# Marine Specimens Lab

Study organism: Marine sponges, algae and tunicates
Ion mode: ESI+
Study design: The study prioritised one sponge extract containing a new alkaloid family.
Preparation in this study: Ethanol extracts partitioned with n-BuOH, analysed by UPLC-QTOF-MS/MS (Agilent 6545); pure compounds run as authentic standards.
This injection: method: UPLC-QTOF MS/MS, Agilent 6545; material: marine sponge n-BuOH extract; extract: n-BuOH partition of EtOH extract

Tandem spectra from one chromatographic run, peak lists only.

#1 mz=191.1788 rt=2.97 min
| m/z | rel. int. |
|---|---|
| 52.9993 | 20 |
| 55.0140 | 92 |
| 64.9975 | 28 |
| 67.0107 | 75 |
| 68.0116 | 25 |
| 69.0256 | 53 |
| 76.9930 | 93 |
| 77.9928 | 17 |
| 79.0094 | 47 |
| 80.0093 | 17 |
| 91.0071 | 100 |
| 93.0237 | 26 |
| 95.0388 | 27 |
| 103.0042 | 17 |
| 105.0208 | 28 |
| 107.0313 | 24 |
| 108.0192 | 21 |
| 119.0304 | 20 |

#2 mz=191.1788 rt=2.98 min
| m/z | rel. int. |
|---|---|
| 50.9859 | 9 |
| 55.0131 | 100 |
| 67.0112 | 79 |
| 69.0268 | 15 |
| 76.9942 | 53 |
| 79.0096 | 24 |
| 80.0085 | 11 |
| 81.0232 | 14 |
| 91.0070 | 67 |
| 92.0152 | 13 |
| 93.0219 | 26 |
| 95.0366 | 16 |
| 103.0065 | 18 |
| 105.0184 | 20 |
| 107.0354 | 11 |
| 117.0182 | 11 |
| 118.8669 | 11 |
| 119.0350 | 13 |

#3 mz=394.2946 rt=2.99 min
| m/z | rel. int. |
|---|---|
| 70.0210 | 13 |
| 79.0091 | 9 |
| 81.0241 | 16 |
| 86.9975 | 18 |
| 88.0278 | 29 |
| 93.0207 | 9 |
| 95.0379 | 100 |
| 96.0399 | 8 |
| 97.0508 | 19 |
| 107.0366 | 33 |
| 109.0523 | 37 |
| 116.0196 | 10 |
| 121.0506 | 47 |
| 135.0650 | 30 |
| 136.0661 | 7 |
| 144.0474 | 10 |
| 162.0573 | 10 |
| 191.1254 | 15 |

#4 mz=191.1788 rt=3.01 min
| m/z | rel. int. |
|---|---|
| 50.9826 | 27 |
| 52.9970 | 18 |
| 55.0141 | 88 |
| 57.9851 | 36 |
| 64.9948 | 22 |
| 67.0136 | 38 |
| 68.9550 | 20 |
| 69.0258 | 43 |
| 76.9945 | 79 |
| 78.0019 | 20 |
| 79.0085 | 64 |
| 81.0242 | 19 |
| 91.0076 | 100 |
| 93.0221 | 63 |
| 95.0364 | 21 |
| 103.0017 | 18 |
| 107.0050 | 21 |
| 117.0231 | 22 |

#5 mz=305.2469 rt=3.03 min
| m/z | rel. int. |
|---|---|
| 55.0147 | 7 |
| 57.0302 | 8 |
| 67.0113 | 5 |
| 69.0265 | 13 |
| 71.0047 | 8 |
| 76.9934 | 6 |
| 79.0081 | 22 |
| 81.0246 | 100 |
| 82.0290 | 6 |
| 91.0065 | 12 |
| 93.0237 | 19 |
| 95.0382 | 12 |
| 97.0164 | 9 |
| 105.0212 | 13 |
| 107.0373 | 20 |
| 119.0349 | 19 |
| 121.0510 | 15 |
| 131.0329 | 6 |

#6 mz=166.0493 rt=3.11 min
| m/z | rel. int. |
|---|---|
| 50.9840 | 71 |
| 51.9913 | 100 |
| 52.9607 | 10 |
| 52.9943 | 9 |
| 65.9959 | 10 |
| 66.9739 | 21 |
| 67.0009 | 21 |
| 67.9930 | 10 |
| 68.9575 | 13 |
| 76.9944 | 18 |
| 77.9868 | 24 |
| 78.9966 | 42 |
| 79.9942 | 13 |
| 94.0271 | 14 |
| 94.9887 | 8 |
| 115.0011 | 9 |
| 152.0137 | 10 |
| 153.0138 | 8 |

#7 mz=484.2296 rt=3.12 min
| m/z | rel. int. |
|---|---|
| 67.0115 | 5 |
| 70.0304 | 4 |
| 81.0282 | 6 |
| 95.0398 | 7 |
| 109.0551 | 6 |
| 118.9846 | 4 |
| 121.0515 | 24 |
| 157.9743 | 6 |
| 165.9989 | 7 |
| 190.9351 | 5 |
| 190.9650 | 7 |
| 191.9714 | 5 |
| 206.0531 | 4 |
| 218.9617 | 100 |
| 219.9673 | 56 |
| 220.9704 | 5 |
| 233.9855 | 5 |
| 251.9918 | 4 |

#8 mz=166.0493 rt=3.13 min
| m/z | rel. int. |
|---|---|
| 50.9828 | 100 |
| 51.9791 | 10 |
| 51.9897 | 70 |
| 52.9615 | 32 |
| 52.9976 | 26 |
| 54.0011 | 9 |
| 66.0010 | 22 |
| 68.0035 | 13 |
| 76.9909 | 8 |
| 77.9887 | 19 |
| 78.9951 | 67 |
| 79.9994 | 11 |
| 93.0091 | 11 |
| 106.0108 | 8 |
| 109.0126 | 9 |
| 139.0019 | 8 |
| 141.0110 | 8 |
| 152.0096 | 13 |

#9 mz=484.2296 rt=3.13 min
| m/z | rel. int. |
|---|---|
| 66.9344 | 5 |
| 70.0190 | 5 |
| 81.0232 | 5 |
| 83.0396 | 5 |
| 93.0247 | 5 |
| 95.0364 | 20 |
| 98.9925 | 6 |
| 118.9826 | 6 |
| 119.0333 | 5 |
| 121.0506 | 12 |
| 157.9682 | 5 |
| 190.9639 | 7 |
| 217.9460 | 5 |
| 218.9585 | 100 |
| 219.9658 | 63 |
| 250.0118 | 5 |
| 285.1498 | 6 |
| 360.1241 | 4 |

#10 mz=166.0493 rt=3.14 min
| m/z | rel. int. |
|---|---|
| 50.9835 | 100 |
| 51.9908 | 97 |
| 52.9989 | 25 |
| 54.9783 | 20 |
| 58.0248 | 18 |
| 58.9712 | 16 |
| 64.9948 | 11 |
| 65.9926 | 19 |
| 66.9976 | 26 |
| 67.9691 | 15 |
| 68.9536 | 20 |
| 76.9609 | 11 |
| 76.9924 | 13 |
| 77.9881 | 24 |
| 78.9981 | 74 |
| 80.0008 | 28 |
| 80.9866 | 11 |
| 153.0199 | 19 |

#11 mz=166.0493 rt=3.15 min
| m/z | rel. int. |
|---|---|
| 50.9826 | 80 |
| 51.9789 | 13 |
| 51.9909 | 51 |
| 52.9988 | 41 |
| 54.9762 | 16 |
| 55.9848 | 29 |
| 57.9874 | 16 |
| 65.9679 | 13 |
| 66.9747 | 19 |
| 68.9526 | 13 |
| 76.9906 | 12 |
| 77.9905 | 21 |
| 78.9954 | 100 |
| 79.9762 | 21 |
| 84.9833 | 11 |
| 93.0111 | 31 |
| 96.9818 | 38 |
| 128.0092 | 17 |

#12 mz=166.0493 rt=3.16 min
| m/z | rel. int. |
|---|---|
| 50.9832 | 93 |
| 51.9780 | 20 |
| 51.9914 | 99 |
| 52.9609 | 36 |
| 52.9987 | 18 |
| 56.0093 | 15 |
| 66.0038 | 13 |
| 68.0056 | 25 |
| 71.0311 | 23 |
| 77.9871 | 67 |
| 78.9971 | 100 |
| 79.9803 | 7 |
| 79.9934 | 11 |
| 83.9949 | 9 |
| 84.9784 | 21 |
| 108.9764 | 15 |
| 122.0112 | 10 |
| 125.9783 | 17 |

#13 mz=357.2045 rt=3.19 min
| m/z | rel. int. |
|---|---|
| 67.0112 | 58 |
| 69.0261 | 22 |
| 95.0399 | 18 |
| 105.0207 | 18 |
| 109.0542 | 22 |
| 119.0346 | 89 |
| 122.9937 | 45 |
| 125.9799 | 26 |
| 133.0485 | 24 |
| 141.0013 | 67 |
| 141.0160 | 30 |
| 145.0475 | 27 |
| 147.0618 | 28 |
| 153.9723 | 20 |
| 162.9866 | 33 |
| 168.9959 | 100 |
| 207.0084 | 22 |
| 272.0493 | 22 |

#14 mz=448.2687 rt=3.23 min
| m/z | rel. int. |
|---|---|
| 55.0149 | 8 |
| 57.0281 | 12 |
| 69.0252 | 11 |
| 83.0407 | 14 |
| 93.0235 | 8 |
| 95.0382 | 35 |
| 107.0382 | 14 |
| 109.0509 | 31 |
| 119.0353 | 55 |
| 121.0509 | 32 |
| 123.0648 | 11 |
| 135.0660 | 36 |
| 136.0674 | 9 |
| 149.0818 | 20 |
| 172.0448 | 12 |
| 189.1067 | 10 |
| 191.1242 | 100 |
| 192.1276 | 13 |

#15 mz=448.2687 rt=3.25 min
| m/z | rel. int. |
|---|---|
| 69.0274 | 18 |
| 81.0251 | 15 |
| 93.0238 | 25 |
| 95.0395 | 100 |
| 107.0392 | 27 |
| 109.0513 | 49 |
| 119.0365 | 67 |
| 120.0386 | 15 |
| 121.0508 | 69 |
| 133.0490 | 19 |
| 135.0661 | 89 |
| 149.0799 | 38 |
| 189.1097 | 35 |
| 191.1275 | 100 |
| 201.0745 | 15 |
| 204.9786 | 14 |
| 283.1350 | 18 |
| 357.1448 | 14 |

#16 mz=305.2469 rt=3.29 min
| m/z | rel. int. |
|---|---|
| 55.0133 | 82 |
| 69.0271 | 65 |
| 79.0083 | 82 |
| 81.0250 | 100 |
| 91.0058 | 48 |
| 93.0225 | 79 |
| 95.0375 | 67 |
| 105.0203 | 46 |
| 107.0353 | 32 |
| 109.0489 | 21 |
| 119.0325 | 41 |
| 123.0662 | 66 |
| 131.0359 | 24 |
| 135.0282 | 22 |
| 145.0478 | 29 |
| 157.0438 | 21 |
| 163.0594 | 19 |
| 175.0538 | 19 |

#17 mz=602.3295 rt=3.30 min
| m/z | rel. int. |
|---|---|
| 95.0365 | 16 |
| 102.0789 | 80 |
| 176.9863 | 100 |
| 177.9899 | 26 |
| 189.9916 | 55 |
| 190.9974 | 15 |
| 216.0075 | 16 |
| 217.0171 | 30 |
| 231.0270 | 13 |
| 249.0935 | 17 |
| 259.0648 | 55 |
| 327.1223 | 25 |
| 340.1397 | 27 |
| 456.1943 | 14 |
| 484.2212 | 52 |
| 485.2265 | 14 |
| 486.2421 | 23 |
| 487.2437 | 13 |

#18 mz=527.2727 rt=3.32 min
| m/z | rel. int. |
|---|---|
| 95.0378 | 10 |
| 121.0480 | 11 |
| 135.0652 | 4 |
| 182.0737 | 4 |
| 195.0086 | 8 |
| 205.0033 | 100 |
| 206.0063 | 8 |
| 221.0389 | 4 |
| 250.0339 | 4 |
| 251.0435 | 45 |
| 252.0448 | 8 |
| 265.0607 | 3 |
| 320.0200 | 7 |
| 437.1863 | 11 |
| 437.2138 | 5 |
| 438.1889 | 7 |
| 438.2099 | 6 |
| 483.1721 | 4 |

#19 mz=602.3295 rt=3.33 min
| m/z | rel. int. |
|---|---|
| 95.0367 | 11 |
| 102.0796 | 63 |
| 176.9862 | 100 |
| 177.9882 | 13 |
| 189.9954 | 22 |
| 217.0173 | 20 |
| 218.0239 | 14 |
| 231.0336 | 16 |
| 244.0393 | 10 |
| 245.0436 | 13 |
| 259.0634 | 54 |
| 340.1352 | 29 |
| 456.1872 | 18 |
| 458.1906 | 8 |
| 484.2258 | 67 |
| 485.2241 | 16 |
| 486.2357 | 30 |
| 528.2484 | 17 |

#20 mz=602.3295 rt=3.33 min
| m/z | rel. int. |
|---|---|
| 102.0806 | 41 |
| 176.9861 | 100 |
| 177.9904 | 8 |
| 189.9938 | 27 |
| 217.0195 | 22 |
| 218.0225 | 9 |
| 244.0400 | 9 |
| 245.0453 | 16 |
| 258.0538 | 12 |
| 259.0632 | 49 |
| 327.1271 | 12 |
| 340.1353 | 23 |
| 456.1938 | 9 |
| 484.2226 | 55 |
| 485.2198 | 9 |
| 486.2370 | 29 |
| 487.2430 | 13 |
| 528.2465 | 11 |

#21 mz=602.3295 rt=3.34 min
| m/z | rel. int. |
|---|---|
| 102.0795 | 28 |
| 176.9854 | 100 |
| 177.9909 | 18 |
| 189.9928 | 29 |
| 190.9982 | 12 |
| 217.0166 | 16 |
| 231.0322 | 11 |
| 244.0364 | 16 |
| 245.0462 | 13 |
| 259.0620 | 66 |
| 260.0670 | 10 |
| 300.1047 | 10 |
| 340.1376 | 22 |
| 456.1892 | 14 |
| 484.2212 | 50 |
| 485.2239 | 33 |
| 486.2364 | 37 |
| 528.2510 | 16 |

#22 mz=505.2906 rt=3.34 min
| m/z | rel. int. |
|---|---|
| 83.0412 | 12 |
| 93.0218 | 12 |
| 95.0378 | 76 |
| 107.0373 | 20 |
| 109.0514 | 18 |
| 121.0509 | 18 |
| 124.9841 | 14 |
| 135.0659 | 24 |
| 155.0273 | 15 |
| 170.9836 | 13 |
| 183.0231 | 25 |
| 191.1248 | 14 |
| 199.0181 | 42 |
| 226.0019 | 13 |
| 245.0219 | 55 |
| 273.0530 | 100 |
| 274.0569 | 15 |
| 315.0682 | 23 |

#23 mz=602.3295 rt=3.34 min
| m/z | rel. int. |
|---|---|
| 102.0808 | 19 |
| 176.9877 | 100 |
| 177.9906 | 24 |
| 189.9937 | 41 |
| 190.9963 | 22 |
| 215.0785 | 13 |
| 218.0200 | 14 |
| 244.0397 | 13 |
| 245.0485 | 29 |
| 249.0904 | 12 |
| 259.0656 | 51 |
| 340.1341 | 30 |
| 341.1384 | 12 |
| 484.2188 | 46 |
| 485.2289 | 17 |
| 486.2332 | 50 |
| 487.2412 | 19 |
| 529.2502 | 12 |

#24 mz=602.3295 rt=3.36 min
| m/z | rel. int. |
|---|---|
| 95.0407 | 11 |
| 102.0800 | 10 |
| 175.9771 | 16 |
| 176.9876 | 100 |
| 189.9929 | 19 |
| 217.0205 | 16 |
| 231.0325 | 14 |
| 244.0415 | 13 |
| 245.0468 | 17 |
| 258.0611 | 10 |
| 259.0636 | 29 |
| 328.1327 | 12 |
| 340.1374 | 28 |
| 484.2265 | 41 |
| 485.2278 | 17 |
| 486.2440 | 14 |
| 487.2428 | 13 |
| 528.2474 | 16 |

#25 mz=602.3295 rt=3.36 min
| m/z | rel. int. |
|---|---|
| 175.9768 | 14 |
| 176.9866 | 100 |
| 177.9876 | 21 |
| 189.9928 | 14 |
| 190.9984 | 12 |
| 216.0042 | 10 |
| 218.0256 | 11 |
| 231.0353 | 14 |
| 245.0456 | 19 |
| 259.0629 | 34 |
| 340.1318 | 33 |
| 456.1872 | 15 |
| 457.1875 | 14 |
| 484.2226 | 51 |
| 485.2253 | 18 |
| 486.2335 | 16 |
| 487.2312 | 15 |
| 528.2516 | 14 |

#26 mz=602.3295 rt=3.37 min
| m/z | rel. int. |
|---|---|
| 175.9762 | 15 |
| 176.9864 | 100 |
| 177.9911 | 13 |
| 189.9947 | 15 |
| 190.9995 | 10 |
| 217.0195 | 27 |
| 245.0443 | 10 |
| 258.0506 | 9 |
| 259.0625 | 11 |
| 260.0648 | 10 |
| 327.1222 | 13 |
| 340.1392 | 19 |
| 456.1891 | 13 |
| 456.2067 | 13 |
| 484.2247 | 37 |
| 485.2293 | 22 |
| 486.2372 | 33 |
| 487.2433 | 10 |

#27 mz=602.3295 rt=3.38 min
| m/z | rel. int. |
|---|---|
| 132.9983 | 10 |
| 175.9785 | 22 |
| 176.9851 | 100 |
| 177.9870 | 11 |
| 189.9915 | 17 |
| 217.0136 | 20 |
| 231.0316 | 13 |
| 245.0502 | 16 |
| 258.0546 | 14 |
| 259.0644 | 13 |
| 327.1313 | 11 |
| 328.1269 | 10 |
| 340.1341 | 28 |
| 456.1854 | 14 |
| 484.2231 | 64 |
| 485.2195 | 12 |
| 486.2415 | 27 |
| 487.2326 | 9 |

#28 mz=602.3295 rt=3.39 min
| m/z | rel. int. |
|---|---|
| 175.9748 | 15 |
| 176.9872 | 100 |
| 189.9902 | 7 |
| 217.0177 | 10 |
| 244.0386 | 10 |
| 245.0467 | 12 |
| 249.0923 | 8 |
| 258.0526 | 7 |
| 259.0593 | 6 |
| 340.1352 | 16 |
| 383.1884 | 9 |
| 394.1859 | 9 |
| 456.1924 | 13 |
| 484.2208 | 47 |
| 485.2234 | 10 |
| 486.2360 | 35 |
| 487.2431 | 6 |
| 528.2593 | 7 |

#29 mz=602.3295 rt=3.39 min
| m/z | rel. int. |
|---|---|
| 175.9791 | 8 |
| 176.9867 | 100 |
| 177.9903 | 5 |
| 189.9924 | 15 |
| 217.0157 | 17 |
| 218.0221 | 6 |
| 244.0394 | 8 |
| 245.0470 | 14 |
| 246.0502 | 6 |
| 259.0648 | 8 |
| 340.1370 | 17 |
| 341.1368 | 7 |
| 456.1888 | 18 |
| 484.2308 | 30 |
| 485.2298 | 11 |
| 486.2363 | 23 |
| 487.2336 | 10 |
| 528.2614 | 6 |

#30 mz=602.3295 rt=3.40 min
| m/z | rel. int. |
|---|---|
| 175.9786 | 11 |
| 176.9867 | 100 |
| 177.9895 | 7 |
| 189.9968 | 9 |
| 217.0143 | 24 |
| 218.0266 | 5 |
| 245.0490 | 14 |
| 246.0487 | 7 |
| 258.0612 | 8 |
| 259.0611 | 7 |
| 340.1330 | 12 |
| 383.1855 | 7 |
| 456.1894 | 14 |
| 484.2246 | 32 |
| 485.2248 | 12 |
| 486.2368 | 19 |
| 487.2342 | 7 |
| 528.2503 | 5 |

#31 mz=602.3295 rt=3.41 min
| m/z | rel. int. |
|---|---|
| 176.9868 | 100 |
| 200.0454 | 8 |
| 217.0150 | 9 |
| 231.0358 | 8 |
| 245.0483 | 30 |
| 258.0516 | 11 |
| 259.0630 | 13 |
| 273.0796 | 10 |
| 326.1134 | 10 |
| 368.1646 | 8 |
| 369.1690 | 8 |
| 441.1752 | 7 |
| 457.1939 | 8 |
| 484.2291 | 36 |
| 485.2300 | 16 |
| 486.2393 | 29 |
| 487.2299 | 25 |
| 528.2514 | 10 |

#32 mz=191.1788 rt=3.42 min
| m/z | rel. int. |
|---|---|
| 52.9986 | 19 |
| 55.0143 | 94 |
| 67.0126 | 36 |
| 68.0137 | 22 |
| 69.0282 | 25 |
| 76.9950 | 97 |
| 79.0090 | 70 |
| 81.0236 | 64 |
| 91.0075 | 100 |
| 92.0195 | 17 |
| 93.0240 | 54 |
| 95.0354 | 40 |
| 105.0210 | 14 |
| 107.0353 | 51 |
| 122.0499 | 16 |
| 135.9676 | 14 |
| 147.0626 | 23 |
| 178.0175 | 16 |

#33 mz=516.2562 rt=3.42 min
| m/z | rel. int. |
|---|---|
| 55.0167 | 15 |
| 57.0272 | 14 |
| 92.9805 | 23 |
| 95.0366 | 53 |
| 104.0573 | 56 |
| 107.0363 | 15 |
| 121.0521 | 13 |
| 143.0287 | 12 |
| 175.9765 | 13 |
| 207.9988 | 17 |
| 222.0173 | 40 |
| 235.0168 | 12 |
| 264.0287 | 100 |
| 264.9983 | 12 |
| 267.0083 | 16 |
| 326.2387 | 13 |
| 454.2087 | 94 |
| 455.2128 | 32 |

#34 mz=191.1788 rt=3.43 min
| m/z | rel. int. |
|---|---|
| 52.9978 | 9 |
| 55.0136 | 56 |
| 64.9953 | 26 |
| 67.0110 | 59 |
| 69.0246 | 29 |
| 76.9942 | 47 |
| 79.0086 | 47 |
| 91.0065 | 100 |
| 93.0229 | 6 |
| 95.0380 | 26 |
| 105.0203 | 35 |
| 106.0190 | 8 |
| 107.0343 | 10 |
| 109.0486 | 10 |
| 120.0410 | 6 |
| 133.0498 | 6 |
| 134.0536 | 7 |
| 152.0088 | 10 |

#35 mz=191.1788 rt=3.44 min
| m/z | rel. int. |
|---|---|
| 55.0141 | 77 |
| 56.0177 | 14 |
| 58.0306 | 17 |
| 64.9957 | 11 |
| 67.0120 | 52 |
| 70.0318 | 11 |
| 76.9927 | 100 |
| 79.0095 | 56 |
| 80.0149 | 11 |
| 91.0070 | 59 |
| 93.0229 | 38 |
| 93.9955 | 10 |
| 95.0354 | 14 |
| 106.0322 | 10 |
| 107.0431 | 11 |
| 109.0496 | 13 |
| 119.0366 | 13 |
| 120.0457 | 14 |

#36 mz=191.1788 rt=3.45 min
| m/z | rel. int. |
|---|---|
| 50.9831 | 11 |
| 52.9987 | 10 |
| 55.0147 | 100 |
| 57.8931 | 8 |
| 67.0117 | 51 |
| 69.0290 | 18 |
| 76.9942 | 81 |
| 79.0095 | 46 |
| 81.0233 | 34 |
| 91.0077 | 48 |
| 93.0238 | 41 |
| 95.0380 | 6 |
| 96.0434 | 9 |
| 105.0213 | 10 |
| 107.0398 | 7 |
| 116.0098 | 8 |
| 123.0572 | 20 |
| 178.0252 | 9 |

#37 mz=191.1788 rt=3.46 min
| m/z | rel. int. |
|---|---|
| 49.9743 | 33 |
| 50.9820 | 19 |
| 55.0143 | 96 |
| 57.0124 | 14 |
| 57.0280 | 22 |
| 64.9967 | 20 |
| 67.0120 | 42 |
| 69.0261 | 30 |
| 76.9926 | 54 |
| 79.0099 | 50 |
| 81.0227 | 24 |
| 82.9997 | 13 |
| 91.0075 | 100 |
| 93.0232 | 63 |
| 96.0394 | 19 |
| 103.0041 | 13 |
| 105.0219 | 41 |
| 108.9761 | 14 |

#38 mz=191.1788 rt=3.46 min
| m/z | rel. int. |
|---|---|
| 53.9923 | 15 |
| 55.0148 | 100 |
| 56.9228 | 10 |
| 67.0116 | 59 |
| 69.0263 | 49 |
| 69.9970 | 11 |
| 76.9931 | 69 |
| 79.0089 | 54 |
| 80.0122 | 11 |
| 81.0263 | 29 |
| 91.0070 | 27 |
| 92.0130 | 15 |
| 93.0272 | 13 |
| 95.0364 | 23 |
| 105.0226 | 35 |
| 107.0348 | 10 |
| 121.0145 | 15 |
| 133.0471 | 12 |

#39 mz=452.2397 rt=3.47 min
| m/z | rel. int. |
|---|---|
| 95.0386 | 6 |
| 107.0374 | 6 |
| 130.9832 | 10 |
| 135.0695 | 3 |
| 158.9762 | 17 |
| 160.9555 | 2 |
| 168.9551 | 2 |
| 186.9706 | 100 |
| 187.9748 | 10 |
| 191.1281 | 2 |
| 191.9722 | 3 |
| 215.9679 | 3 |
| 218.9962 | 4 |
| 246.9877 | 4 |

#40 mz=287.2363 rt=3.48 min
| m/z | rel. int. |
|---|---|
| 55.0148 | 31 |
| 67.0116 | 31 |
| 68.9900 | 14 |
| 69.0258 | 34 |
| 76.9944 | 43 |
| 79.0085 | 52 |
| 81.0249 | 100 |
| 91.0077 | 27 |
| 93.0237 | 32 |
| 95.0023 | 14 |
| 95.0391 | 32 |
| 105.0220 | 34 |
| 107.0377 | 26 |
| 108.0415 | 13 |
| 110.0526 | 13 |
| 117.0190 | 16 |
| 119.0343 | 15 |
| 121.0528 | 20 |

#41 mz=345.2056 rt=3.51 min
| m/z | rel. int. |
|---|---|
| 55.0146 | 33 |
| 68.9545 | 13 |
| 69.0277 | 34 |
| 84.9811 | 19 |
| 91.0083 | 11 |
| 105.0191 | 12 |
| 107.0381 | 24 |
| 109.0529 | 11 |
| 112.9743 | 13 |
| 119.0366 | 100 |
| 120.0387 | 12 |
| 121.0501 | 16 |
| 131.0341 | 16 |
| 133.0511 | 17 |
| 141.0175 | 11 |
| 145.0111 | 11 |
| 181.0438 | 15 |
| 215.0110 | 12 |

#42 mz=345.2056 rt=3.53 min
| m/z | rel. int. |
|---|---|
| 67.0111 | 23 |
| 69.0250 | 23 |
| 81.0241 | 13 |
| 93.0221 | 13 |
| 105.0193 | 19 |
| 109.0498 | 13 |
| 119.0345 | 100 |
| 121.0510 | 14 |
| 131.0316 | 15 |
| 133.0470 | 15 |
| 138.9840 | 13 |
| 150.9845 | 15 |
| 153.0181 | 13 |
| 156.9976 | 14 |
| 159.0627 | 19 |
| 171.0631 | 13 |
| 187.0215 | 12 |
| 199.0958 | 14 |

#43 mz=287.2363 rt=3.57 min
| m/z | rel. int. |
|---|---|
| 55.0145 | 65 |
| 57.0287 | 23 |
| 67.0115 | 24 |
| 69.0270 | 39 |
| 76.9944 | 17 |
| 79.0093 | 67 |
| 81.0234 | 100 |
| 83.0386 | 19 |
| 91.0067 | 33 |
| 93.0215 | 45 |
| 95.0375 | 47 |
| 105.0208 | 32 |
| 106.9966 | 16 |
| 107.0365 | 55 |
| 108.0382 | 19 |
| 109.0499 | 17 |
| 121.0504 | 30 |
| 157.0471 | 19 |

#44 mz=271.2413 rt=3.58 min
| m/z | rel. int. |
|---|---|
| 55.0141 | 100 |
| 57.0304 | 16 |
| 67.0117 | 36 |
| 69.0265 | 65 |
| 79.0100 | 36 |
| 81.0254 | 64 |
| 82.0267 | 14 |
| 83.0392 | 21 |
| 91.0072 | 50 |
| 93.0237 | 40 |
| 94.0283 | 11 |
| 95.0383 | 21 |
| 105.0222 | 48 |
| 119.0397 | 26 |
| 131.0373 | 24 |
| 132.0399 | 13 |
| 133.0517 | 26 |
| 173.0736 | 13 |

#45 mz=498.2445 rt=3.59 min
| m/z | rel. int. |
|---|---|
| 57.0281 | 40 |
| 60.0383 | 15 |
| 69.0269 | 18 |
| 70.0224 | 16 |
| 71.0063 | 20 |
| 71.0410 | 15 |
| 83.0021 | 15 |
| 93.0198 | 15 |
| 95.0381 | 64 |
| 97.0519 | 19 |
| 121.0518 | 29 |
| 123.0272 | 15 |
| 177.9938 | 16 |
| 191.1234 | 21 |
| 236.0995 | 14 |
| 265.0010 | 24 |
| 266.0091 | 100 |
| 267.0101 | 46 |

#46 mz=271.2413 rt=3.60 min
| m/z | rel. int. |
|---|---|
| 55.0140 | 100 |
| 69.0269 | 68 |
| 76.9929 | 39 |
| 79.0107 | 41 |
| 81.0249 | 75 |
| 83.0386 | 33 |
| 93.0231 | 44 |
| 95.0374 | 47 |
| 105.0213 | 49 |
| 106.0226 | 41 |
| 107.0400 | 31 |
| 109.0517 | 40 |
| 117.0175 | 29 |
| 119.0357 | 40 |
| 121.0517 | 54 |
| 123.0661 | 25 |
| 136.0677 | 26 |
| 142.0253 | 25 |

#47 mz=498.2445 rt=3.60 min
| m/z | rel. int. |
|---|---|
| 58.0219 | 24 |
| 81.0264 | 21 |
| 95.0371 | 79 |
| 98.9350 | 21 |
| 105.0050 | 11 |
| 107.0387 | 11 |
| 110.0056 | 15 |
| 114.0170 | 11 |
| 128.0175 | 15 |
| 191.1232 | 16 |
| 203.9689 | 20 |
| 208.1254 | 11 |
| 243.0363 | 14 |
| 249.9789 | 15 |
| 265.0032 | 11 |
| 266.0078 | 100 |
| 267.0136 | 11 |
| 322.1584 | 12 |

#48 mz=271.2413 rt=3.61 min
| m/z | rel. int. |
|---|---|
| 55.0144 | 100 |
| 57.0283 | 45 |
| 67.0120 | 29 |
| 69.0271 | 51 |
| 79.0079 | 35 |
| 81.0240 | 28 |
| 91.0064 | 53 |
| 93.0214 | 59 |
| 95.0361 | 46 |
| 103.0053 | 36 |
| 105.0222 | 93 |
| 107.0354 | 56 |
| 131.0325 | 38 |
| 133.0515 | 30 |
| 144.9668 | 29 |
| 158.0481 | 34 |
| 159.0636 | 28 |
| 189.1025 | 24 |

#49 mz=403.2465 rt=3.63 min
| m/z | rel. int. |
|---|---|
| 55.0158 | 38 |
| 69.0282 | 40 |
| 81.0237 | 36 |
| 95.0398 | 59 |
| 105.0229 | 33 |
| 107.0369 | 64 |
| 109.0543 | 36 |
| 119.0358 | 77 |
| 121.0510 | 31 |
| 133.0511 | 38 |
| 138.9882 | 100 |
| 145.0492 | 28 |
| 159.0674 | 29 |
| 175.1007 | 22 |
| 201.0726 | 24 |
| 259.0406 | 22 |
| 273.0604 | 48 |
| 311.1417 | 21 |

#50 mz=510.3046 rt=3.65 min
| m/z | rel. int. |
|---|---|
| 71.0400 | 13 |
| 73.9792 | 22 |
| 85.9766 | 28 |
| 95.0370 | 56 |
| 102.0062 | 82 |
| 102.9909 | 13 |
| 104.0588 | 36 |
| 109.0512 | 23 |
| 120.9625 | 28 |
| 121.0507 | 26 |
| 129.9982 | 24 |
| 135.0639 | 29 |
| 148.9925 | 17 |
| 177.0221 | 100 |
| 184.0172 | 14 |
| 191.1236 | 41 |
| 192.1284 | 13 |
| 204.0328 | 54 |

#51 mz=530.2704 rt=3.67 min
| m/z | rel. int. |
|---|---|
| 70.0218 | 6 |
| 95.0388 | 8 |
| 104.0568 | 7 |
| 121.0485 | 5 |
| 122.9903 | 22 |
| 123.0662 | 5 |
| 145.0470 | 5 |
| 176.0155 | 5 |
| 206.9948 | 20 |
| 207.9948 | 7 |
| 227.0497 | 5 |
| 233.9801 | 8 |
| 236.0359 | 6 |
| 245.0220 | 5 |
| 262.0146 | 5 |
| 280.0265 | 100 |
| 281.0292 | 11 |
| 301.0825 | 10 |

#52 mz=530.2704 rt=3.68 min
| m/z | rel. int. |
|---|---|
| 60.0412 | 5 |
| 71.0048 | 7 |
| 84.0400 | 8 |
| 95.0363 | 8 |
| 104.0576 | 15 |
| 122.9909 | 36 |
| 135.0620 | 10 |
| 180.0581 | 7 |
| 186.0442 | 6 |
| 192.0096 | 6 |
| 206.9948 | 23 |
| 213.1019 | 5 |
| 236.0309 | 7 |
| 236.0488 | 5 |
| 280.0254 | 100 |
| 281.0313 | 23 |
| 283.1516 | 5 |
| 333.1466 | 8 |

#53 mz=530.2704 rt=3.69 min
| m/z | rel. int. |
|---|---|
| 86.0487 | 8 |
| 95.0374 | 28 |
| 102.0766 | 25 |
| 104.0583 | 20 |
| 107.0383 | 9 |
| 110.9920 | 7 |
| 118.0385 | 7 |
| 122.9902 | 21 |
| 135.0676 | 9 |
| 152.0190 | 7 |
| 200.9567 | 8 |
| 206.9930 | 12 |
| 236.0350 | 7 |
| 252.9925 | 7 |
| 280.0266 | 100 |
| 280.0964 | 7 |
| 281.0272 | 18 |
| 324.0520 | 7 |

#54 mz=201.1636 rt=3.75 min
| m/z | rel. int. |
|---|---|
| 55.0137 | 68 |
| 76.9934 | 37 |
| 79.0073 | 51 |
| 81.0255 | 23 |
| 91.0086 | 64 |
| 92.0100 | 29 |
| 105.0200 | 81 |
| 115.0039 | 100 |
| 117.0203 | 51 |
| 128.0118 | 42 |
| 129.0176 | 74 |
| 130.0260 | 50 |
| 131.0323 | 58 |
| 143.0322 | 57 |
| 144.0394 | 24 |
| 145.0502 | 38 |
| 157.0486 | 25 |
| 171.0637 | 43 |

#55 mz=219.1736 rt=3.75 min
| m/z | rel. int. |
|---|---|
| 55.0136 | 79 |
| 57.0307 | 29 |
| 67.0111 | 50 |
| 69.0268 | 21 |
| 76.9933 | 69 |
| 79.0104 | 48 |
| 81.0244 | 18 |
| 91.0077 | 100 |
| 93.0219 | 52 |
| 95.0386 | 28 |
| 105.0204 | 68 |
| 107.0376 | 35 |
| 116.0072 | 32 |
| 129.0213 | 50 |
| 131.0340 | 27 |
| 144.0412 | 19 |
| 145.0495 | 32 |
| 171.0616 | 25 |

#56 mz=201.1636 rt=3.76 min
| m/z | rel. int. |
|---|---|
| 67.0103 | 17 |
| 79.0102 | 17 |
| 91.0075 | 100 |
| 105.0233 | 71 |
| 115.0041 | 19 |
| 116.0164 | 19 |
| 117.0208 | 21 |
| 119.0368 | 16 |
| 128.0121 | 33 |
| 129.0197 | 51 |
| 130.0246 | 28 |
| 131.0334 | 45 |
| 142.0258 | 20 |
| 143.0341 | 33 |
| 155.0319 | 19 |
| 157.0479 | 15 |
| 171.0658 | 17 |
| 179.2237 | 20 |

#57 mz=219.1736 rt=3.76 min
| m/z | rel. int. |
|---|---|
| 55.0139 | 100 |
| 67.0111 | 50 |
| 69.0279 | 18 |
| 76.9930 | 50 |
| 79.0095 | 27 |
| 80.0111 | 25 |
| 91.0073 | 65 |
| 92.0138 | 13 |
| 93.0220 | 39 |
| 95.0390 | 28 |
| 96.0422 | 21 |
| 105.0233 | 36 |
| 106.0300 | 14 |
| 107.0361 | 28 |
| 117.0189 | 32 |
| 119.0346 | 15 |
| 128.0124 | 31 |
| 131.0320 | 17 |

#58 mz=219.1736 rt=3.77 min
| m/z | rel. int. |
|---|---|
| 55.0143 | 33 |
| 67.0115 | 91 |
| 68.0146 | 23 |
| 76.9943 | 49 |
| 79.0079 | 100 |
| 80.0108 | 20 |
| 91.0072 | 66 |
| 95.0368 | 38 |
| 103.0068 | 14 |
| 105.0210 | 67 |
| 109.0531 | 14 |
| 116.0126 | 16 |
| 119.0364 | 40 |
| 128.0103 | 33 |
| 129.0175 | 62 |
| 131.0325 | 15 |
| 143.0332 | 21 |
| 171.0629 | 14 |

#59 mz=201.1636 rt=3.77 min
| m/z | rel. int. |
|---|---|
| 50.9834 | 15 |
| 55.0136 | 35 |
| 76.9916 | 40 |
| 79.0089 | 53 |
| 91.0074 | 100 |
| 103.0062 | 15 |
| 105.0209 | 85 |
| 106.0225 | 20 |
| 119.0328 | 53 |
| 128.0119 | 25 |
| 129.0186 | 52 |
| 130.0266 | 22 |
| 131.0347 | 75 |
| 143.0349 | 28 |
| 144.0423 | 21 |
| 145.0482 | 22 |
| 171.0606 | 23 |
| 185.0847 | 17 |

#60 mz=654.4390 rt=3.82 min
| m/z | rel. int. |
|---|---|
| 56.9925 | 5 |
| 67.0108 | 7 |
| 81.0236 | 40 |
| 93.0229 | 21 |
| 95.0376 | 8 |
| 107.0369 | 7 |
| 119.0339 | 6 |
| 121.0504 | 100 |
| 122.0543 | 6 |
| 125.9710 | 74 |
| 135.0651 | 44 |
| 136.0685 | 6 |
| 139.0591 | 54 |
| 140.0613 | 5 |
| 163.0575 | 63 |
| 164.0613 | 7 |
| 288.0703 | 18 |
| 306.0838 | 10 |
